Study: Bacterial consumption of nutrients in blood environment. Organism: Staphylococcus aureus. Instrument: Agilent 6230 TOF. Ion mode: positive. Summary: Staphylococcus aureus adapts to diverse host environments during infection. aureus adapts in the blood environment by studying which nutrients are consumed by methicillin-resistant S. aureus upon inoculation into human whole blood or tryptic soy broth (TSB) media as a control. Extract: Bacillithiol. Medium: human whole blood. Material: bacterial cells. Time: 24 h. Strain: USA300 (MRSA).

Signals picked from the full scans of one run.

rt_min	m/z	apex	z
5.49	132.103	4.8e6	1
5.49	173.131	1.3e6	1
5.49	524.376	7.5e5	1
5.49	190.146	6.3e5	1
5.49	86.096	4.9e5	-
5.49	353.126	1.1e5	1
5.49	409.188	1.0e5	1
5.49	294.160	1.0e5	-
5.50	703.576	1.3e5	1
5.50	701.561	9.2e4	1
5.50	544.343	9.1e4	1
5.50	760.586	7.6e4	1
5.50	787.661	6.3e4	1
5.52	148.062	6.6e6	1
5.52	189.090	4.7e5	1
5.52	522.360	3.3e5	1
5.52	130.051	2.3e5	-
5.52	206.106	2.1e5	-
5.52	84.044	2.0e5	1
5.52	102.056	1.8e5	-
5.52	186.020	1.8e5	-
5.52	480.349	1.6e5	1
5.52	317.100	9.4e4	-
5.52	102.085	7.3e4	-
5.52	338.107	7.1e4	-
5.52	170.044	5.8e4	-
5.54	496.344	2.1e5	1
5.54	230.117	1.6e5	1
5.54	520.344	7.2e4	1
5.57	367.242	4.8e5	1
5.57	353.226	1.8e5	1
5.57	415.047	8.9e4	1
5.57	471.110	8.2e4	1
5.59	130.159	7.1e6	1
5.59	118.086	3.8e6	-
5.59	90.055	1.1e6	1
5.59	159.114	9.6e5	-
5.59	104.070	7.1e5	-
5.59	72.081	5.1e5	1
5.59	171.151	4.5e5	-
5.59	176.130	4.2e5	-
5.59	131.082	3.7e5	-
5.59	146.092	2.7e5	-
5.59	262.134	2.4e5	-
5.59	145.098	2.2e5	-
5.59	120.067	1.6e5	-
5.59	58.065	1.4e5	-
5.59	162.111	1.2e5	-
5.59	188.203	1.0e5	-
5.59	286.205	7.6e4	-
5.59	134.081	6.7e4	-
5.59	158.095	5.9e4	-
5.60	245.140	2.5e6	-
5.60	263.151	2.0e6	1
5.60	227.129	1.2e6	1
5.60	246.166	4.6e5	-
5.60	156.140	3.1e5	1
5.60	243.221	2.2e5	1
5.60	144.983	2.0e5	1
5.60	277.166	1.2e5	-
5.60	76.039	1.1e5	-
5.60	316.216	6.0e4	-
5.62	114.066	1.2e6	1
5.62	173.117	9.0e5	1
5.62	218.142	7.6e5	1
5.62	60.056	4.6e5	-
5.62	191.128	3.0e5	-
5.62	232.158	2.9e5	1
5.62	289.051	1.3e5	-
5.62	291.049	6.4e4	-
5.64	154.060	7.7e5	-
5.64	136.051	7.2e5	1
5.64	267.122	4.9e5	-
5.64	285.132	3.4e5	-
5.64	177.078	2.1e5	-
5.64	152.023	2.0e5	1
5.64	416.202	1.5e5	-
5.64	195.090	1.5e5	-
5.64	170.034	1.1e5	-
5.64	212.105	6.8e4	-
5.64	243.159	6.2e4	-
5.64	438.185	5.9e4	-
5.65	249.112	1.1e6	1
5.65	178.135	1.0e6	-
5.65	172.121	1.8e5	-
5.65	165.140	1.3e5	-
5.65	265.085	1.1e5	-
5.65	199.126	7.6e4	-
5.65	214.136	6.8e4	-
5.65	224.178	6.4e4	-
5.65	185.111	5.7e4	-
5.65	229.142	5.6e4	-
5.67	187.158	2.3e6	1
5.67	150.129	3.9e5	-
5.67	218.081	9.3e4	1
5.67	183.164	7.8e4	-
5.69	74.097	1.4e7	1
5.69	115.123	5.8e5	-
5.72	102.128	2.8e5	1
5.74	122.093	1.1e6	1
